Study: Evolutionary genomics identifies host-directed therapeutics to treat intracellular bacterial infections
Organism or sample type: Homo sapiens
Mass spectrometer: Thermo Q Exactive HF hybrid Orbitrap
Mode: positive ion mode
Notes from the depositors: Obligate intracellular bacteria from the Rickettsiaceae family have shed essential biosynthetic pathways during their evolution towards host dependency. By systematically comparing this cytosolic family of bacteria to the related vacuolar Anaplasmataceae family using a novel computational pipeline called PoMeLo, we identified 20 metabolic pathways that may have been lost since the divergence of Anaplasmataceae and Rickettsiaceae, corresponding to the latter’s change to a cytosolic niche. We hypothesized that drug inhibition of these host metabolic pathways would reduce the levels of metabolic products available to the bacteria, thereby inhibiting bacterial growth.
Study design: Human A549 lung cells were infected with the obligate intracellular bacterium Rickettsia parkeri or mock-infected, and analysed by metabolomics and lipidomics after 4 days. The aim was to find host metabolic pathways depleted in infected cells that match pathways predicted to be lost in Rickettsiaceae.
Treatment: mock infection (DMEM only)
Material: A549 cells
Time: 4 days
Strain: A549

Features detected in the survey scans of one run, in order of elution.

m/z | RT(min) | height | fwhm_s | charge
1507.1868 | 5.96 | 5.4e6 | 8 | 1
719.4765 | 5.96 | 2.9e6 | 4 | -
811.6675 | 5.96 | 1.5e6 | 5 | -
1438.1222 | 5.97 | 6.0e6 | 3 | 1
721.6901 | 5.97 | 4.9e6 | 4 | 1
742.5722 | 5.97 | 2.6e6 | 4 | -
638.6556 | 5.97 | 2.1e6 | 4 | -
721.2359 | 5.97 | 1.6e6 | 3 | -
804.5744 | 5.98 | 3.7e6 | 10 | 1
715.5476 | 5.98 | 1.7e6 | 9 | -
301.7978 | 5.98 | 8.4e6 | 3 | -
1446.1273 | 5.98 | 8.4e6 | 3 | 1
540.5353 | 5.98 | 4.6e6 | 4 | -
1538.1587 | 6.00 | 4.8e6 | 6 | -
608.5252 | 6.00 | 3.0e6 | 20 | -
1496.1226 | 6.00 | 5.5e6 | 5 | 1
1503.0940 | 6.00 | 3.5e6 | 4 | 1
779.5710 | 6.00 | 2.8e6 | 4 | -
1520.1073 | 6.00 | 2.3e6 | 5 | -
1470.0902 | 6.01 | 8.0e6 | 5 | 1
1476.1542 | 6.01 | 2.7e6 | 3 | -
1383.0339 | 6.01 | 2.3e6 | 2 | 1
746.2923 | 6.01 | 1.9e6 | 3 | -
1522.1497 | 6.02 | 8.3e6 | 5 | 1
747.7620 | 6.02 | 6.3e6 | 7 | -
752.3340 | 6.02 | 3.0e6 | 2 | -
740.9430 | 6.02 | 2.7e6 | 3 | -
708.5122 | 6.02 | 2.5e6 | 6 | -
1535.2088 | 6.02 | 2.5e6 | 7 | -
746.9808 | 6.02 | 6.6e6 | 4 | -
1502.0919 | 6.02 | 3.9e6 | 3 | -
746.9317 | 6.02 | 2.6e6 | 5 | -
737.5471 | 6.02 | 1.6e6 | 3 | -
1452.0790 | 6.03 | 8.7e6 | 4 | 1
1342.9272 | 6.03 | 7.2e6 | 4 | 1
1514.1476 | 6.03 | 4.9e6 | 3 | -
747.2465 | 6.03 | 3.1e6 | 4 | -
846.6383 | 6.03 | 2.7e6 | 5 | -
327.0779 | 6.03 | 2.6e6 | 4 | -
373.2962 | 6.03 | 1.7e6 | 5 | -
